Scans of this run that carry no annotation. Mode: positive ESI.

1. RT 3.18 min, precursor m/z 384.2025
[89.061, 10000]
[124.080, 1477]
[133.086, 9087]
[134.087, 1185]
[146.092, 727]
[155.102, 1342]
[168.103, 765]
[177.114, 7285]
[199.131, 727]
[219.112, 720]
[237.140, 1027]
[239.149, 1042]
[243.154, 757]
[283.149, 652]
[283.175, 2751]
[309.188, 779]
[327.203, 1019]
[331.233, 742]
[340.183, 937]
[364.132, 854]
[368.882, 982]
[371.232, 1274]

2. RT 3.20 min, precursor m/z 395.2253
[89.060, 6689]
[90.066, 886]
[133.086, 10000]
[134.087, 1471]
[144.076, 1980]
[157.086, 526]
[166.092, 2883]
[177.114, 3506]
[188.101, 1089]
[210.120, 937]
[221.140, 1738]
[232.127, 1696]
[232.163, 513]
[254.137, 509]
[261.135, 661]
[283.175, 2239]
[287.143, 691]
[335.869, 526]
[391.195, 627]
[393.135, 462]
[393.226, 534]
[395.222, 1624]

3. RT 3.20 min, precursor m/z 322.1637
[89.059, 385]
[103.076, 475]
[128.060, 178]
[188.105, 231]
[189.041, 216]
[196.083, 383]
[197.094, 289]
[207.053, 272]
[217.115, 205]
[232.928, 218]
[233.070, 693]
[251.075, 539]
[276.871, 169]
[277.095, 914]
[282.891, 163]
[283.169, 171]
[291.109, 328]
[294.965, 201]
[300.153, 1199]
[302.990, 180]
[314.189, 171]
[322.164, 10000]

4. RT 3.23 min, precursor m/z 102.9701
[84.959, 10000]
[102.972, 3923]

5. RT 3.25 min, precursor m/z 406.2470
[80.054, 585]
[87.049, 562]
[89.060, 6665]
[90.062, 553]
[124.079, 817]
[131.072, 480]
[133.086, 10000]
[134.088, 748]
[146.091, 611]
[155.098, 983]
[164.105, 523]
[177.113, 6152]
[195.127, 482]
[199.126, 861]
[221.136, 1650]
[223.155, 429]
[239.146, 471]
[243.148, 648]
[265.164, 718]
[283.175, 2015]
[327.202, 739]
[371.238, 475]

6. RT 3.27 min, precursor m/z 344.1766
[89.060, 682]
[103.073, 416]
[133.084, 486]
[173.094, 269]
[181.046, 710]
[183.079, 397]
[189.046, 460]
[205.090, 311]
[207.058, 442]
[212.097, 339]
[232.128, 701]
[234.080, 339]
[251.082, 313]
[277.092, 451]
[283.178, 357]
[284.142, 304]
[292.101, 348]
[309.881, 271]
[315.042, 287]
[321.122, 308]
[322.167, 834]
[344.177, 10000]

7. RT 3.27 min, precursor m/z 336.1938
[81.032, 1536]
[89.059, 3950]
[103.073, 10000]
[132.080, 2003]
[133.089, 2229]
[144.074, 3015]
[146.095, 1517]
[173.081, 2117]
[173.097, 2810]
[177.112, 3521]
[188.104, 3315]
[199.119, 1967]
[217.102, 1573]
[222.132, 2191]
[233.079, 1704]
[244.056, 1798]
[283.171, 1873]
[287.150, 1630]
[290.906, 2229]
[306.890, 1630]
[308.920, 1742]
[319.124, 1722]

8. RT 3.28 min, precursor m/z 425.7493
[89.058, 10000]
[90.061, 5813]
[115.077, 3177]
[133.083, 6355]
[157.082, 3321]
[169.045, 3647]
[175.933, 5450]
[177.106, 5414]
[177.133, 3647]
[210.113, 4693]
[221.142, 5127]
[277.096, 3394]
[293.156, 3394]
[297.160, 3936]
[303.117, 3394]
[353.827, 3502]
[389.833, 3466]
[407.926, 3647]
[411.112, 3647]
[417.250, 3502]
[417.729, 5020]
[423.252, 3719]

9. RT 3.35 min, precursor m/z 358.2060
[89.060, 7500]
[103.072, 4326]
[134.098, 3989]
[191.123, 3894]
[225.917, 4761]
[240.886, 5000]
[264.072, 4761]
[271.919, 10000]
[272.918, 7935]
[274.982, 5049]
[280.928, 4087]
[281.900, 5479]
[296.915, 3701]
[305.204, 4136]
[311.168, 3557]
[312.900, 3799]
[314.179, 5146]
[332.899, 4087]
[334.886, 3799]
[335.405, 5815]
[338.896, 5098]
[339.175, 4761]

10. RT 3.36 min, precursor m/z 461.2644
[89.060, 5107]
[90.066, 808]
[107.071, 500]
[117.091, 475]
[133.086, 10000]
[134.090, 491]
[144.076, 988]
[166.087, 1440]
[177.112, 5273]
[188.103, 1357]
[210.116, 1038]
[221.137, 1024]
[232.127, 816]
[239.150, 483]
[261.130, 508]
[265.168, 458]
[283.178, 1027]
[299.172, 561]
[305.152, 547]
[309.193, 622]
[327.200, 1066]
[347.167, 469]

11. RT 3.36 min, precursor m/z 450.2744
[80.054, 823]
[89.060, 5977]
[90.061, 831]
[102.070, 975]
[131.072, 1799]
[133.085, 10000]
[134.096, 884]
[177.111, 4292]
[199.122, 930]
[200.057, 770]
[221.137, 2583]
[263.926, 892]
[326.355, 770]
[371.220, 770]
[397.235, 793]
[405.496, 945]
[411.139, 815]
[414.864, 1410]
[432.866, 854]
[435.221, 975]
[435.881, 762]
[438.968, 785]

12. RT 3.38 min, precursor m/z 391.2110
[89.059, 193]
[117.092, 187]
[133.084, 415]
[175.096, 272]
[211.115, 224]
[310.898, 214]
[312.378, 181]
[312.952, 212]
[317.355, 235]
[344.865, 228]
[354.890, 698]
[359.721, 272]
[362.874, 191]
[371.883, 247]
[372.893, 468]
[373.140, 216]
[386.916, 220]
[388.704, 820]
[388.931, 212]
[389.202, 891]
[389.251, 409]
[391.214, 10000]

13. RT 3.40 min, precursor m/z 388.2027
[103.075, 3110]
[103.107, 2815]
[133.083, 2401]
[174.076, 2362]
[175.061, 1890]
[221.141, 2067]
[233.070, 2028]
[234.073, 2263]
[244.141, 2520]
[262.914, 2421]
[310.926, 2401]
[314.848, 2047]
[315.858, 1929]
[332.868, 3425]
[334.852, 4036]
[350.870, 2067]
[352.866, 1969]
[354.889, 2205]
[368.885, 1948]
[370.880, 2323]
[380.221, 8091]
[388.200, 10000]

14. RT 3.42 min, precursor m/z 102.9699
[79.019, 9663]
[81.014, 1194]
[84.961, 9277]
[85.026, 1802]
[85.962, 2207]
[88.024, 10000]
[97.028, 5542]
[100.033, 6914]

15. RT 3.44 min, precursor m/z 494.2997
[87.045, 412]
[89.059, 5273]
[90.065, 455]
[102.068, 685]
[107.071, 948]
[117.093, 375]
[124.081, 695]
[131.071, 769]
[133.086, 10000]
[134.092, 726]
[155.101, 587]
[177.112, 6875]
[195.121, 765]
[219.124, 398]
[221.140, 3311]
[222.140, 642]
[239.150, 797]
[243.150, 471]
[265.160, 357]
[266.169, 353]
[283.179, 1040]
[327.203, 753]

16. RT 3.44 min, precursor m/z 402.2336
[103.076, 10000]
[117.092, 2478]
[133.085, 5781]
[160.085, 1913]
[173.099, 2522]
[177.113, 7173]
[183.103, 2087]
[188.084, 1870]
[191.124, 2108]
[195.109, 3391]
[217.125, 2174]
[232.127, 2588]
[232.894, 2305]
[233.066, 2021]
[255.133, 1935]
[261.151, 2043]
[262.836, 1826]
[265.164, 1870]
[294.116, 2021]
[319.849, 2369]
[383.205, 2588]
[384.119, 2196]

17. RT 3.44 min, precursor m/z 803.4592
[260.020, 204]
[320.174, 166]
[322.879, 252]
[448.807, 254]
[469.207, 222]
[480.323, 197]
[494.763, 176]
[525.406, 210]
[532.757, 231]
[549.151, 222]
[565.279, 136]
[568.260, 132]
[594.018, 222]
[671.683, 134]
[674.872, 157]
[677.215, 199]
[708.898, 215]
[788.270, 157]
[791.846, 208]
[799.427, 169]
[800.505, 266]
[803.461, 10000]

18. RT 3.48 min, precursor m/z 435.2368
[90.979, 184]
[103.077, 367]
[133.086, 221]
[147.102, 389]
[166.049, 166]
[166.092, 164]
[210.879, 155]
[214.922, 179]
[217.133, 290]
[232.125, 179]
[283.169, 185]
[289.077, 151]
[301.157, 146]
[337.357, 151]
[338.376, 149]
[398.835, 148]
[424.243, 365]
[425.919, 159]
[432.229, 290]
[432.733, 993]
[433.238, 609]
[435.238, 10000]

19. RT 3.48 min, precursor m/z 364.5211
[154.071, 1949]
[160.058, 1834]
[166.089, 2200]
[175.097, 2373]
[177.120, 1641]
[189.041, 4747]
[196.085, 5000]
[207.056, 2818]
[218.100, 10000]
[233.071, 6794]
[234.120, 2703]
[240.113, 4959]
[263.121, 2316]
[266.950, 1891]
[277.097, 7662]
[279.094, 1699]
[283.174, 2103]
[285.140, 1891]
[300.899, 1949]
[303.109, 1699]
[319.014, 2645]
[319.377, 1912]

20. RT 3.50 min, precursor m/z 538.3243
[89.060, 6846]
[91.076, 443]
[107.070, 754]
[124.079, 439]
[131.071, 716]
[133.086, 10000]
[134.088, 530]
[135.104, 519]
[175.098, 861]
[177.112, 8564]
[178.116, 759]
[199.124, 1545]
[219.119, 723]
[221.137, 4636]
[222.142, 854]
[239.145, 582]
[243.148, 631]
[265.163, 991]
[283.175, 1523]
[327.203, 1159]
[371.227, 593]
[536.295, 443]

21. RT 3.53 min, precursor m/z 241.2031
[140.143, 2230]
[159.158, 1461]
[184.155, 1423]
[185.944, 1750]
[187.094, 1307]
[194.941, 2000]
[196.903, 1654]
[203.134, 1077]
[205.082, 596]
[218.985, 385]
[221.081, 1077]
[222.918, 1885]
[223.059, 2942]
[223.939, 615]
[224.008, 615]
[226.173, 1154]
[230.935, 2000]
[241.206, 10000]

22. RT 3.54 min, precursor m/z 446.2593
[80.055, 2629]
[89.060, 10000]
[103.074, 6851]
[147.113, 2394]
[155.097, 2417]
[157.920, 3484]
[177.111, 2795]
[210.116, 3247]
[236.868, 3318]
[262.917, 4788]
[271.917, 3198]
[287.817, 2703]
[294.073, 2275]
[330.905, 2583]
[332.877, 2369]
[350.941, 2678]
[382.193, 2678]
[394.833, 2369]
[406.859, 2346]
[418.175, 2844]
[428.842, 2369]
[429.525, 2986]

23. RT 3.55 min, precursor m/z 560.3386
[87.047, 1398]
[89.061, 5322]
[102.066, 1509]
[133.086, 10000]
[135.091, 1008]
[155.100, 980]
[164.104, 539]
[175.097, 1267]
[177.113, 6924]
[199.123, 1165]
[221.138, 3486]
[243.155, 757]
[283.175, 1820]
[309.193, 710]
[327.207, 966]
[353.215, 729]
[371.236, 706]
[413.259, 622]
[490.873, 590]
[529.341, 529]
[530.594, 529]
[557.804, 734]

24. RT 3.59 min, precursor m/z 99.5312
[88.023, 10000]
[88.917, 892]
[97.027, 594]

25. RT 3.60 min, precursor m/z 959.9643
[179.031, 665]
[261.005, 551]
[263.113, 386]
[429.282, 519]
[449.090, 456]
[535.303, 551]
[538.700, 747]
[632.700, 658]
[639.260, 544]
[678.736, 778]
[689.708, 551]
[706.098, 443]
[716.245, 551]
[722.703, 608]
[839.977, 671]
[856.018, 551]
[908.581, 468]
[937.987, 386]
[955.327, 557]
[957.955, 462]
[957.993, 652]
[959.974, 10000]

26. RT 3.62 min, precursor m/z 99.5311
[79.019, 3284]
[79.092, 911]
[88.025, 10000]
[91.030, 1610]
[96.010, 1528]
[97.029, 6519]

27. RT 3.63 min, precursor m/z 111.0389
[88.025, 9844]
[92.985, 3750]
[96.007, 10000]

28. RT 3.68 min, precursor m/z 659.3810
[89.060, 6074]
[131.076, 1371]
[133.087, 8047]
[134.094, 1404]
[155.100, 968]
[166.091, 2274]
[177.113, 10000]
[188.104, 1339]
[221.137, 6289]
[254.140, 968]
[276.156, 1661]
[283.176, 1484]
[327.204, 2783]
[331.173, 1565]
[354.841, 1024]
[368.880, 984]
[371.236, 1105]
[479.246, 1000]
[569.321, 1185]
[655.357, 1218]
[657.397, 992]
[659.386, 4324]

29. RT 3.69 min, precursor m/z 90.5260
[79.017, 4556]
[79.514, 2935]
[81.078, 1467]
[88.023, 10000]

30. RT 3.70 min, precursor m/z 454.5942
[89.060, 8350]
[107.073, 1012]
[124.080, 753]
[131.072, 836]
[133.087, 10000]
[144.076, 1079]
[146.095, 670]
[155.098, 1851]
[164.106, 1015]
[166.091, 1191]
[175.094, 956]
[177.112, 8667]
[188.104, 1499]
[199.125, 1111]
[221.140, 1438]
[239.149, 782]
[265.167, 1304]
[283.174, 1820]
[327.203, 1068]
[349.180, 1449]
[371.226, 884]
[452.912, 688]

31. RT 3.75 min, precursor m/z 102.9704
[80.036, 1259]
[84.960, 10000]
[88.025, 2942]
[97.032, 1501]
[102.973, 775]

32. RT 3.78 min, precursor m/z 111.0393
[79.018, 3914]
[88.022, 10000]
[92.984, 1082]
[97.029, 3540]
[100.034, 2529]
[109.042, 918]

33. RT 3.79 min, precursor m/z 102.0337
[79.018, 10000]
[79.089, 332]
[84.957, 9277]
[88.023, 2720]

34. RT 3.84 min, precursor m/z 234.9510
[175.933, 2510]
[181.035, 1029]
[193.944, 1954]
[198.932, 1440]
[207.026, 2017]
[216.939, 1235]
[218.091, 1255]
[228.111, 2119]
[228.960, 1378]
[234.954, 10000]

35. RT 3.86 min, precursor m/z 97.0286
[79.000, 10000]

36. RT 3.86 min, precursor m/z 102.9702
[84.959, 10000]
[88.024, 2571]
[94.992, 931]
[97.029, 931]
[102.968, 1968]

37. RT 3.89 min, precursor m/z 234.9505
[163.977, 1412]
[178.101, 1191]
[180.915, 872]
[189.038, 332]
[191.027, 614]
[191.913, 1364]
[193.939, 970]
[198.931, 1904]
[207.050, 737]
[209.067, 712]
[212.936, 1266]
[216.959, 983]
[217.934, 922]
[224.101, 946]
[230.225, 246]
[230.972, 381]
[232.958, 1254]
[234.951, 10000]

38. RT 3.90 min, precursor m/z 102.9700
[79.019, 3430]
[84.960, 10000]
[88.021, 2603]
[88.035, 1377]
[102.974, 1639]

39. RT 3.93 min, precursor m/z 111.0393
[79.020, 1749]
[81.521, 1815]
[88.025, 3630]
[88.523, 1736]
[90.526, 7183]
[91.027, 1815]
[92.200, 374]
[98.512, 2871]
[99.531, 10000]
[101.352, 561]

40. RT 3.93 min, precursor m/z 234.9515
[198.929, 1155]
[200.924, 1652]
[202.954, 1812]
[216.947, 1172]
[217.945, 3020]
[232.972, 1439]
[233.111, 1599]
[234.951, 10000]

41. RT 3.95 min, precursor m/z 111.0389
[74.998, 1115]
[79.018, 3506]
[79.102, 921]
[88.023, 10000]
[96.008, 1987]
[97.028, 3135]
[99.010, 4297]

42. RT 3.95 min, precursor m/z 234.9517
[154.057, 1137]
[171.997, 797]
[181.913, 692]
[198.933, 1665]
[206.021, 1137]
[210.063, 984]
[216.990, 152]
[219.055, 621]
[220.028, 1559]
[233.073, 938]
[234.952, 10000]

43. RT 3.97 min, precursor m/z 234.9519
[164.918, 2717]
[173.054, 2830]
[180.945, 1025]
[187.071, 2361]
[189.045, 1359]
[193.949, 2983]
[196.105, 1826]
[198.930, 3208]
[199.937, 1626]
[202.948, 601]
[211.990, 2050]
[212.919, 2428]
[212.982, 1448]
[216.939, 2961]
[234.954, 10000]

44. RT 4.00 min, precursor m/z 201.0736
[97.101, 1004]
[121.097, 213]
[156.967, 376]
[164.925, 1242]
[166.959, 715]
[189.974, 1355]
[191.942, 2170]
[194.929, 665]
[201.075, 10000]

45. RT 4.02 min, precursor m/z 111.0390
[77.997, 3958]
[79.020, 5176]
[88.025, 10000]
[91.050, 868]
[91.894, 938]
[97.029, 6006]
[100.007, 729]

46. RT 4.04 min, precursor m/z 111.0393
[74.975, 2186]
[79.020, 3210]
[80.021, 2069]
[82.021, 1509]
[88.025, 10000]
[91.027, 2766]
[91.107, 657]
[96.009, 2418]
[97.028, 2147]
[109.032, 1566]

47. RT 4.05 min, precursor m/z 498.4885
[124.080, 6235]
[133.083, 10000]
[145.082, 6060]
[177.108, 7412]
[190.049, 7236]
[233.074, 6294]
[233.934, 6177]
[234.922, 5942]
[251.177, 5708]
[302.858, 6763]
[323.389, 5059]
[328.844, 5586]
[363.801, 6001]
[409.869, 6118]
[439.663, 8296]
[460.982, 5649]
[461.961, 8296]
[462.835, 7881]
[464.823, 7471]
[478.877, 5825]
[481.000, 6470]
[487.852, 5942]

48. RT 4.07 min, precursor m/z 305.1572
[213.887, 966]
[213.917, 1086]
[214.893, 775]
[220.113, 754]
[265.077, 533]
[267.123, 976]
[267.913, 1097]
[268.142, 604]
[269.018, 614]
[269.919, 835]
[285.286, 1026]
[286.924, 724]
[288.929, 513]
[289.192, 594]
[292.905, 543]
[293.933, 754]
[294.951, 493]
[299.914, 976]
[303.248, 654]
[305.157, 10000]

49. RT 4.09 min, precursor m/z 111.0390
[79.019, 6328]
[88.023, 5972]
[91.027, 5254]
[97.031, 10000]
[100.035, 4897]
[101.850, 1327]

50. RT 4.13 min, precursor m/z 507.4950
[133.085, 1414]
[287.846, 1746]
[289.887, 1385]
[332.859, 1270]
[342.927, 2035]
[361.362, 1371]
[403.219, 1472]
[404.232, 1587]
[404.844, 1385]
[406.976, 1500]
[451.482, 1674]
[454.937, 1732]
[461.203, 1241]
[463.293, 1674]
[480.517, 1414]
[482.170, 1255]
[488.817, 2251]
[494.499, 1241]
[498.491, 6968]
[499.001, 1934]
[499.092, 2164]
[507.491, 10000]

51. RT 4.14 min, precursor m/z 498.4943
[80.064, 3850]
[202.108, 5190]
[207.053, 4978]
[251.079, 4309]
[262.121, 4351]
[266.065, 5605]
[266.949, 4102]
[276.847, 4478]
[278.140, 3809]
[288.835, 4937]
[312.833, 4644]
[341.940, 4519]
[388.262, 6318]
[393.842, 5273]
[398.851, 3682]
[418.844, 4392]
[427.248, 3765]
[481.264, 4937]
[489.417, 6401]
[489.494, 4392]
[496.420, 4854]
[498.494, 10000]

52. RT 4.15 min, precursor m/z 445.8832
[108.059, 6437]
[145.016, 5530]
[185.937, 10000]
[252.947, 6363]
[254.916, 9319]
[255.907, 6437]
[272.878, 6285]
[289.127, 8555]
[319.371, 6892]
[321.114, 5530]
[331.060, 7500]
[351.855, 6667]
[361.826, 7574]
[374.813, 9540]
[377.884, 8255]
[384.402, 6741]
[388.360, 6589]
[392.819, 9015]
[407.860, 6589]
[427.358, 6285]
[428.856, 9696]
[443.223, 6211]

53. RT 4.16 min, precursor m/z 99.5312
[79.019, 4700]
[88.024, 9390]
[88.973, 736]
[97.029, 10000]

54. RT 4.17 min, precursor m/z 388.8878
[166.156, 1726]
[203.969, 1661]
[214.922, 1613]
[219.870, 1824]
[233.895, 1954]
[246.875, 2247]
[247.096, 1792]
[267.844, 1710]
[292.894, 1710]
[299.969, 2427]
[316.848, 2068]
[326.883, 1759]
[332.865, 3274]
[336.871, 2068]
[339.864, 1613]
[368.871, 2134]
[369.871, 1775]
[372.884, 2703]
[386.884, 2654]
[387.209, 2737]
[387.242, 3242]
[388.888, 10000]

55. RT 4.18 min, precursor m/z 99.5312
[79.017, 2673]
[88.023, 9966]
[97.007, 3125]
[97.028, 10000]

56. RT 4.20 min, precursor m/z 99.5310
[80.989, 1597]
[88.023, 10000]
[91.026, 1630]
[97.028, 7612]

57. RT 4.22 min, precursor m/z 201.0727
[136.955, 1395]
[138.123, 1360]
[160.967, 875]
[166.930, 1088]
[192.956, 1075]
[198.903, 544]
[201.072, 10000]

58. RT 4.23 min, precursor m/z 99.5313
[79.017, 2781]
[79.031, 1390]
[80.992, 842]
[87.003, 1525]
[88.025, 10000]
[97.030, 6719]

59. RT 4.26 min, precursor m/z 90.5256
[79.017, 1120]
[88.023, 10000]
[88.258, 978]
[88.522, 1792]

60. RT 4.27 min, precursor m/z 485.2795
[177.112, 1680]
[184.117, 2240]
[234.136, 1539]
[272.192, 2100]
[301.904, 1633]
[310.925, 2255]
[314.860, 2379]
[336.149, 1913]
[343.827, 1633]
[357.813, 1602]
[369.379, 1400]
[381.870, 2053]
[386.889, 1447]
[392.834, 2629]
[401.123, 1820]
[412.853, 1477]
[428.848, 2146]
[446.856, 2598]
[464.881, 4805]
[465.731, 1415]
[467.328, 1648]
[485.276, 10000]

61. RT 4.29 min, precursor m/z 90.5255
[79.017, 2262]
[79.050, 736]
[88.024, 10000]
[88.087, 826]

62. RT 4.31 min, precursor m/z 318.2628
[194.905, 404]
[196.916, 199]
[199.136, 158]
[199.169, 4829]
[200.173, 601]
[201.182, 209]
[223.920, 213]
[226.173, 181]
[232.930, 240]
[259.906, 209]
[260.911, 474]
[269.916, 185]
[273.142, 187]
[276.097, 199]
[278.931, 156]
[298.914, 213]
[299.902, 154]
[300.242, 342]
[300.926, 299]
[306.904, 369]
[308.913, 424]
[318.262, 10000]

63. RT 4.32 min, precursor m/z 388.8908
[89.063, 2856]
[103.074, 3044]
[150.065, 3044]
[255.870, 3447]
[256.881, 4163]
[277.094, 3044]
[284.868, 4907]
[292.153, 3604]
[292.900, 4534]
[310.909, 4658]
[314.834, 2949]
[315.842, 5776]
[316.850, 3416]
[334.874, 6460]
[336.885, 5591]
[347.888, 3604]
[350.876, 4038]
[352.872, 5000]
[357.870, 4067]
[368.888, 6553]
[370.881, 7236]
[388.894, 10000]

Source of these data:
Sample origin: Homo sapiens
Mass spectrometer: maXis
Run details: clinical group: healthy; method: C18 reverse phase, ESI positive, maXis; extract: ethanol-water 1:1; material: facial skin swab
Dataset: Shiseido skin samples
